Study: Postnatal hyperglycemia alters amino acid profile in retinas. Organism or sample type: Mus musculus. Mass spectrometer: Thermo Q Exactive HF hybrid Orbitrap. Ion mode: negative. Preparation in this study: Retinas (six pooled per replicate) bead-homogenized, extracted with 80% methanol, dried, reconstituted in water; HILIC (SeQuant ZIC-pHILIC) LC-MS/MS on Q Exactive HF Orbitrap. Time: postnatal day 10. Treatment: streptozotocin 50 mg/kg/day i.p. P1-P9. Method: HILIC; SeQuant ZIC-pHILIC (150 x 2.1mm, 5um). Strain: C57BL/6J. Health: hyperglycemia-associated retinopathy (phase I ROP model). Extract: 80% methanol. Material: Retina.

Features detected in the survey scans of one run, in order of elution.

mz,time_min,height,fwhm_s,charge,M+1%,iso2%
306.0664,14.50,8.4e4,15,2,29,-
714.2455,14.50,6.4e4,14,1,34,9
293.5337,14.53,2.7e4,14,2,21,-
89.0018,14.53,2.0e4,15,-,-,-
633.1273,14.55,7.8e4,15,1,24,-
229.0461,14.55,4.0e4,12,1,11,-
96.9852,14.55,2.1e4,18,-,-,-
203.0426,14.55,1.8e4,14,-,-,-
281.0148,14.57,5.1e4,18,1,9,-
614.1430,14.57,3.4e4,14,1,19,-
262.9530,14.57,2.9e4,33,-,-,-
304.0784,14.57,2.1e4,12,-,-,-
210.9716,14.59,5.1e4,16,-,-,-
296.0079,14.59,2.8e4,39,-,-,-
288.9494,14.61,4.8e4,12,-,-,-
709.1121,14.61,4.3e4,13,1,26,15
274.1407,14.61,2.9e4,15,-,-,-
554.1233,14.61,2.4e4,15,1,21,-
314.0186,14.61,2.4e4,43,-,-,-
96.9511,14.61,1.8e4,9,-,-,-
482.9613,14.64,6.9e4,17,-,-,-
351.0567,14.64,4.1e4,6,-,-,-
103.0025,14.64,3.8e4,11,-,-,-
313.0038,14.64,3.4e4,27,-,-,-
186.9641,14.64,2.8e4,15,-,-,-
345.0244,14.64,1.8e4,6,-,-,-
96.9758,14.66,1.2e5,7,-,-,-
252.9143,14.66,4.3e4,7,-,-,-
273.0016,14.66,2.5e4,13,-,-,-
298.0365,14.66,2.1e4,26,-,-,-
275.0172,14.66,2.1e4,19,-,-,-
288.9869,14.68,1.1e5,8,-,-,-
264.9422,14.68,1.0e5,7,-,-,-
270.9251,14.68,9.7e4,7,-,-,-
282.9528,14.68,6.4e4,6,-,-,-
298.0271,14.68,6.2e4,12,-,-,-
272.9141,14.68,3.9e4,10,-,-,-
306.9974,14.68,3.0e4,8,-,-,-
96.9416,14.70,1.8e5,5,-,-,-
302.9661,14.70,1.7e5,8,1,6,-
320.9766,14.70,5.4e4,9,-,-,-
254.9033,14.70,3.6e4,25,-,-,-
286.9713,14.70,2.9e4,9,-,-,-
370.9690,14.70,2.2e4,9,-,-,-
118.9171,14.72,4.7e4,30,-,-,-
93.0178,14.72,4.4e4,14,-,-,-
98.9654,14.77,2.6e4,8,-,-,-
96.9930,14.77,2.5e4,18,-,-,-
220.5042,14.77,2.4e4,14,-,-,-
180.5207,14.79,1.9e4,18,-,-,-
336.0159,14.81,1.7e5,21,1,7,-
194.9759,14.81,1.5e5,14,-,-,-
130.0214,14.81,3.8e4,16,-,-,-
152.9165,14.81,3.3e4,24,-,-,-
173.0488,14.81,2.4e4,15,-,-,-
539.9848,14.83,5.6e4,14,1,15,-
412.8440,14.83,4.3e4,12,-,-,-
198.9180,14.83,3.5e4,15,-,-,-
167.5033,14.83,3.2e4,13,-,-,-
198.9265,14.83,3.0e4,14,-,-,-
98.9724,14.83,2.4e4,11,-,-,-
136.9514,14.83,2.3e4,19,-,-,-
91.0388,14.83,2.2e4,53,-,-,-
120.9366,14.83,1.9e4,14,-,-,-
254.8938,14.85,9.4e4,15,-,-,-
259.8391,14.85,7.5e4,15,-,-,-
292.8947,14.85,7.1e4,12,-,-,-
79.9562,14.85,5.1e4,14,-,-,-
316.8722,14.85,3.2e4,13,-,-,-
330.8416,14.85,3.1e4,13,-,-,-
433.9832,14.85,3.1e4,14,-,-,-
222.8615,14.85,2.4e4,21,-,-,-
456.8081,14.87,6.0e4,14,-,-,-
434.8259,14.87,6.0e4,13,-,-,-
236.8831,14.87,2.3e4,14,-,-,-
270.9762,14.87,2.1e4,9,-,-,-
178.9118,14.87,1.9e4,15,-,-,-
336.8587,14.89,1.8e5,17,-,-,-
194.8767,14.89,1.4e5,7,-,-,-
218.9045,14.89,8.7e4,17,-,-,-
338.8543,14.89,2.6e4,17,-,-,-
143.9145,14.89,2.6e4,25,-,-,-
98.9654,14.89,2.2e4,7,-,-,-
276.8419,14.89,2.1e4,11,-,-,-
236.9373,14.89,1.8e4,14,-,-,-
196.8844,14.91,6.3e4,14,-,-,-
180.9416,14.91,3.5e4,24,-,-,-
290.9674,14.91,2.8e4,10,-,-,-
232.8829,14.91,2.5e4,19,-,-,-
434.8353,14.91,2.4e4,9,-,-,-
175.9361,14.91,2.1e4,9,-,-,-
135.0301,14.91,1.9e4,146,-,-,-
238.8908,14.94,6.6e4,13,-,-,-
314.8859,14.94,1.8e4,21,-,-,-
336.8679,14.96,4.8e4,11,-,-,-
272.9141,14.96,4.0e4,11,-,-,-
96.9761,14.98,1.4e5,9,-,-,-
216.9182,14.98,1.0e5,15,-,-,-
158.9335,14.98,9.2e4,15,-,-,-
270.9251,14.98,5.1e4,9,-,-,-
260.8730,14.98,2.7e4,8,-,-,-
360.0240,14.98,2.3e4,8,-,-,-
353.8989,14.98,2.3e4,8,-,-,-
91.0387,14.98,2.0e4,15,-,-,-
352.9583,14.98,1.8e4,8,-,-,-
196.8939,15.00,2.6e4,9,-,-,-
254.9908,15.00,2.5e4,13,-,-,-
91.0365,15.00,1.9e4,80,-,-,-
314.8955,15.00,1.8e4,16,-,-,-
372.9706,15.03,1.3e5,12,1,11,-
293.9969,15.03,6.8e4,23,-,-,-
238.9003,15.03,5.3e4,12,-,-,-
371.9742,15.03,3.2e4,11,-,-,-
224.9057,15.03,2.8e4,19,-,-,-
290.9448,15.03,2.2e4,15,-,-,-
260.8826,15.03,1.8e4,63,-,-,-
273.9420,15.03,1.8e4,16,-,-,-
338.9885,15.05,1.7e5,37,-,-,-
310.9689,15.05,6.0e4,15,-,-,-
262.0565,15.05,4.6e4,13,-,-,-
332.9509,15.05,2.4e4,12,-,-,-
212.9883,15.05,1.9e4,19,-,-,-
296.9822,15.05,1.9e4,7,-,-,-
95.0051,15.07,1.8e4,20,-,-,-
87.0076,15.09,8.3e4,20,-,-,-
481.9773,15.09,3.2e4,27,-,-,-
98.9656,15.09,2.8e4,51,-,-,-
168.9897,15.09,2.0e4,25,-,-,-
213.0009,15.12,1.5e5,22,-,-,-
234.9831,15.12,7.0e4,36,-,-,-
604.0704,15.12,6.4e4,15,-,-,-
310.9783,15.12,5.4e4,23,1,9,-
90.0266,15.12,2.9e4,201,-,-,-
230.9992,15.12,2.9e4,16,-,-,-
405.0282,15.12,2.2e4,11,-,-,-
176.9349,15.14,1.8e4,20,-,-,-
191.0673,15.16,1.8e5,9,1,8,-
332.9603,15.16,3.4e4,27,-,-,-
190.9704,15.18,1.9e5,8,1,7,-
205.0345,15.18,4.4e4,16,-,-,-
360.9707,15.18,2.1e4,62,-,-,-
116.9273,15.23,1.7e5,32,-,-,-
93.0178,15.23,4.5e4,41,-,-,-
94.9959,15.23,2.4e4,25,-,-,-
180.9510,15.27,3.4e4,112,-,-,-
191.0642,15.30,3.9e4,16,-,-,-
230.5292,15.32,8.9e4,15,2,22,-
462.0670,15.32,8.0e4,14,1,12,-
368.9992,15.32,3.5e4,32,-,-,-
152.9261,15.34,1.9e4,112,-,-,-
369.5898,15.39,4.2e4,14,2,38,-
404.1309,15.39,2.7e4,22,1,18,-
304.0784,15.39,2.5e4,14,-,-,-
194.9455,15.41,4.8e4,78,-,-,-
94.9964,15.41,2.3e4,19,-,-,-
174.9460,15.43,9.6e4,112,-,-,-
740.1875,15.43,4.1e4,14,1,24,8
118.9504,15.45,4.8e4,112,-,-,-
190.9711,15.48,1.2e5,25,-,-,-
191.0653,15.55,8.4e4,17,-,-,-
190.9735,15.55,2.4e4,7,-,-,-
114.9351,15.57,5.6e4,48,-,-,-
154.9645,15.57,4.3e4,15,-,-,-
196.9280,15.57,3.0e4,15,-,-,-
117.0182,15.59,9.8e4,15,1,5,-
422.0875,15.59,4.1e4,12,1,17,-
161.0081,15.59,3.0e4,15,-,-,-
216.9278,15.64,5.7e4,106,-,-,-
93.0178,15.64,4.1e4,13,-,-,-
196.9280,15.71,3.0e4,6,-,-,-
91.0389,15.71,1.9e4,48,-,-,-
80.9640,15.73,5.2e4,40,-,-,-
304.0607,15.78,7.5e4,14,1,11,-
147.0288,15.80,6.5e4,116,1,8,-
191.0657,15.80,6.4e4,13,-,-,-
136.9610,15.80,4.3e4,112,-,-,-
238.9099,15.80,3.1e4,104,-,-,-
96.9762,15.83,7.6e4,22,-,-,-
165.0395,15.83,3.2e4,118,-,-,-
163.0616,15.83,2.0e4,13,-,-,-
107.0351,15.85,1.1e5,13,-,-,-
109.0396,15.85,4.5e4,29,-,-,-
132.0555,15.85,3.0e4,17,-,-,-
145.0510,15.85,2.9e4,7,-,-,-
94.9959,15.85,2.6e4,53,-,-,-
131.0352,15.85,1.9e4,11,-,-,-
122.0348,15.85,1.8e4,17,-,-,-
98.9656,15.92,2.2e4,17,-,-,-
114.9351,15.97,5.2e4,26,-,-,-
190.9724,15.99,4.6e4,15,-,-,-
204.0328,15.99,2.9e4,21,-,-,-
248.0230,16.01,1.1e5,17,1,9,-
93.0178,16.01,4.0e4,14,-,-,-
252.9239,16.06,2.0e4,76,-,-,-
289.0097,16.06,2.0e4,15,-,-,-
579.0276,16.08,1.7e5,15,1,17,5
601.0096,16.08,3.1e4,14,1,17,-
521.9836,16.10,6.0e4,37,-,-,-
116.9818,16.13,4.0e4,29,-,-,-
93.0178,16.17,4.1e4,14,-,-,-
175.0239,16.17,3.7e4,87,-,-,-
201.1349,16.20,1.2e5,22,1,9,-
114.9352,16.20,5.1e4,15,-,-,-
80.9640,16.20,4.4e4,14,-,-,-
234.8716,16.20,2.5e4,17,-,-,-
242.8723,16.20,1.9e4,15,-,-,-
240.8703,16.22,3.9e4,18,-,-,-
191.0654,16.22,3.3e4,12,-,-,-
238.8696,16.22,2.8e4,17,-,-,-
237.8707,16.22,2.7e4,17,-,-,-
98.9656,16.29,2.2e4,34,-,-,-
254.0150,16.29,2.1e4,51,-,-,-
208.9339,16.31,2.2e4,40,-,-,-
170.9960,16.31,1.9e4,50,-,-,-
107.0351,16.36,8.5e4,18,-,-,-
145.0510,16.36,2.9e4,6,-,-,-
94.9625,16.36,2.7e4,14,-,-,-
163.0616,16.36,2.0e4,14,-,-,-
260.8920,16.38,3.1e4,100,-,-,-
196.9280,16.40,2.9e4,18,-,-,-
184.9671,16.43,7.0e4,85,-,-,-
232.9242,16.43,4.1e4,40,-,-,-
94.9630,16.43,2.6e4,28,-,-,-
192.9188,16.43,2.2e4,90,-,-,-
94.9964,16.45,2.6e4,11,-,-,-
313.9308,16.45,2.5e4,43,-,-,-
158.9430,16.49,1.4e5,106,-,-,-
173.9566,16.49,4.3e4,47,-,-,-
224.9153,16.52,9.2e4,97,-,-,-
93.0177,16.52,4.0e4,11,-,-,-
294.9032,16.52,2.5e4,42,-,-,-
236.9209,16.54,2.3e4,92,-,-,-
206.9492,16.54,2.1e4,44,-,-,-
180.9572,16.54,2.1e4,79,-,-,-
190.9707,16.54,1.8e4,10,-,-,-
122.9664,16.56,7.0e4,104,-,-,-
94.9626,16.56,2.7e4,10,-,-,-
134.9720,16.56,2.3e4,87,-,-,-
91.0387,16.56,1.9e4,18,-,-,-
174.9539,16.61,2.9e4,42,-,-,-
334.8960,16.61,2.1e4,35,-,-,-
204.9126,16.61,1.8e4,42,-,-,-
162.9591,16.63,1.5e5,82,-,-,-
124.0062,16.63,1.2e5,102,-,-,-
154.9463,16.63,5.6e4,43,-,-,-
166.9564,16.63,5.4e4,105,-,-,-
222.9143,16.63,3.4e4,74,-,-,-
264.9081,16.66,4.7e4,47,-,-,-
94.9960,16.66,2.6e4,33,-,-,-
194.9390,16.66,2.3e4,68,-,-,-
140.9770,16.66,1.9e4,83,-,-,-
235.9531,16.68,8.6e4,48,-,-,-
98.9656,16.68,2.5e4,15,-,-,-
262.9072,16.68,1.9e4,74,-,-,-
228.9313,16.70,9.4e4,71,-,-,-
156.9421,16.70,6.0e4,93,-,-,-
188.9386,16.72,9.3e4,83,-,-,-
93.0178,16.72,4.0e4,15,-,-,-
140.9645,16.72,1.8e4,96,-,-,-
194.9050,16.75,1.1e5,25,-,-,-
94.9625,16.80,2.6e4,39,-,-,-
91.0049,16.80,1.8e4,34,-,-,-
462.0031,16.87,4.7e4,12,-,-,-
191.0661,16.87,4.4e4,13,-,-,-
483.9849,16.87,2.7e4,10,-,-,-
407.9900,16.87,2.1e4,12,-,-,-
80.9640,16.91,5.7e4,194,-,-,-
93.0177,16.91,4.1e4,6,-,-,-
91.0365,16.91,1.9e4,56,-,-,-
320.1642,16.97,1.7e5,10,1,12,-
319.9563,16.97,1.2e5,8,-,-,-
294.9930,16.97,5.5e4,27,-,-,-
502.0134,16.97,3.5e4,19,1,16,-
249.1451,16.97,3.5e4,18,-,-,-
118.9171,16.97,2.7e4,13,-,-,-
302.1452,16.97,2.7e4,9,-,-,-
478.0057,16.97,2.3e4,16,-,-,-
91.0386,16.97,2.1e4,18,-,-,-
81.0446,16.97,2.1e4,110,-,-,-
128.0705,16.97,2.0e4,20,-,-,-
107.5209,16.97,1.8e4,12,-,-,-
358.0174,16.97,1.8e4,22,-,-,-
128.5262,16.99,1.3e5,14,-,-,-
380.0290,16.99,4.8e4,16,1,10,-
93.0177,16.99,4.6e4,16,-,-,-
398.0392,16.99,4.3e4,18,-,-,-
358.0093,16.99,4.1e4,22,-,-,-
342.0320,16.99,2.9e4,22,-,-,-
423.0395,16.99,2.1e4,16,-,-,-
146.0447,17.01,1.5e5,12,1,7,-
172.0606,17.01,1.2e5,14,1,9,-
196.0607,17.01,8.2e4,16,1,13,-
424.0358,17.01,7.3e4,18,1,19,-
137.5315,17.01,6.3e4,10,-,-,-
190.9705,17.01,3.5e4,33,-,-,-
258.0615,17.01,2.5e4,15,-,-,-
344.0484,17.01,2.0e4,19,-,-,-
761.0920,17.01,1.9e4,16,-,-,-
222.8634,17.01,1.9e4,12,-,-,-
459.9952,17.01,1.8e4,12,-,-,-
685.0966,17.03,7.9e4,18,1,27,8
512.0893,17.03,4.9e4,14,1,23,-
150.5212,17.03,2.8e4,15,-,-,-
98.9656,17.03,2.7e4,19,-,-,-
213.0636,17.03,2.6e4,15,-,-,-
984.1844,17.03,2.2e4,12,1,44,-
320.9605,17.03,2.1e4,14,-,-,-
94.9965,17.03,2.0e4,17,-,-,-
190.9722,17.05,3.3e4,16,-,-,-
301.9587,17.05,2.6e4,13,-,-,-
441.9847,17.05,2.5e4,15,-,-,-
362.0183,17.05,2.2e4,16,-,-,-
222.8608,17.05,2.1e4,13,-,-,-
284.0410,17.08,8.5e4,16,-,-,-
122.9923,17.08,2.2e4,41,-,-,-
137.5315,17.10,4.4e4,5,-,-,-
440.0113,17.10,3.7e4,24,-,-,-
191.0672,17.10,3.5e4,11,-,-,-
146.0450,17.12,9.4e4,8,-,-,-
92.0242,17.12,4.2e4,175,-,-,-
707.0790,17.12,3.9e4,22,1,28,-
319.9559,17.14,8.8e4,9,-,-,-
209.0085,17.14,4.0e4,16,-,-,-
91.0386,17.14,2.1e4,11,-,-,-
145.0510,17.14,1.9e4,5,-,-,-
440.0211,17.16,6.9e4,27,-,-,-
386.0082,17.18,8.5e4,12,1,12,-
462.0032,17.18,4.5e4,13,1,12,-
483.9852,17.18,3.0e4,12,-,-,-
379.9910,17.18,2.2e4,26,-,-,-
407.9899,17.18,2.0e4,16,-,-,-
191.0657,17.23,3.1e4,13,-,-,-
107.0351,17.25,6.2e4,27,-,-,-
131.0352,17.25,1.9e4,30,-,-,-
174.9460,17.27,4.8e4,98,-,-,-
147.0288,17.27,4.2e4,160,-,-,-
93.0178,17.27,3.6e4,6,-,-,-
194.9050,17.30,1.4e5,106,-,-,-
313.9307,17.30,2.3e4,103,1,19,-
208.9339,17.30,2.1e4,103,-,-,-
195.9050,17.30,2.0e4,107,-,-,-
254.0150,17.30,2.0e4,92,-,-,-
260.8921,17.32,2.2e4,97,-,-,-
175.0238,17.37,2.9e4,145,-,-,-
216.9278,17.37,2.8e4,78,-,-,-
180.9510,17.37,2.3e4,114,-,-,-
192.9188,17.37,2.1e4,107,-,-,-
216.9183,17.39,1.9e4,89,-,-,-
154.9463,17.41,6.9e4,14,-,-,-
93.0178,17.41,3.9e4,13,-,-,-
158.9430,17.46,1.2e5,110,-,-,-
124.0062,17.46,9.2e4,104,-,-,-
118.9408,17.46,7.3e4,174,-,-,-
158.9335,17.46,4.3e4,113,-,-,-
196.9280,17.46,2.6e4,22,-,-,-
94.9624,17.48,2.7e4,7,-,-,-
236.9209,17.48,2.0e4,107,-,-,-
114.9351,17.51,5.9e4,105,-,-,-
118.9504,17.51,3.3e4,113,-,-,-
154.9463,17.53,7.7e4,12,-,-,-
94.9630,17.53,2.6e4,25,-,-,-
224.9153,17.55,8.8e4,106,-,-,-
213.0010,17.57,2.1e4,93,-,-,-
196.9279,17.60,2.4e4,6,-,-,-
305.0476,17.60,1.9e4,23,-,-,-
94.9962,17.64,2.7e4,25,-,-,-
171.0742,17.64,2.3e4,26,-,-,-
215.0643,17.64,1.8e4,26,-,-,-
93.0178,17.67,4.2e4,15,-,-,-
107.0351,17.69,6.1e4,17,-,-,-
136.9610,17.69,2.8e4,117,-,-,-
98.9656,17.69,2.0e4,18,-,-,-
156.9421,17.71,6.8e4,48,-,-,-
196.9281,17.71,2.3e4,46,-,-,-
94.9959,17.74,2.7e4,14,-,-,-
194.9390,17.74,2.6e4,97,-,-,-
224.9058,17.76,2.7e4,109,-,-,-
94.9624,17.80,2.8e4,17,-,-,-
93.0177,17.85,3.7e4,7,-,-,-
94.9630,17.87,2.7e4,20,-,-,-
91.0388,17.87,1.9e4,31,-,-,-
93.0178,17.92,4.1e4,9,-,-,-
132.0556,17.99,1.9e4,13,-,-,-
93.0178,18.11,4.5e4,8,-,-,-
449.1050,18.13,9.6e4,14,1,17,-
159.1129,18.13,3.2e4,23,-,-,-
224.0483,18.13,3.1e4,18,-,-,-
98.9656,18.15,2.1e4,10,-,-,-
94.9625,18.20,2.8e4,23,-,-,-
117.9275,18.25,2.1e4,106,-,-,-
153.0659,18.32,2.8e4,29,-,-,-
94.9630,18.32,2.3e4,7,-,-,-
91.0388,18.32,1.8e4,15,-,-,-
244.1662,18.34,3.4e4,22,1,14,-
93.0177,18.37,4.1e4,21,-,-,-
154.9463,18.39,8.5e4,46,-,-,-
232.9241,18.39,6.6e4,113,-,-,-
306.1667,18.41,7.7e4,22,-,-,-
98.9656,18.41,1.9e4,11,-,-,-
174.9538,18.48,4.7e4,115,-,-,-
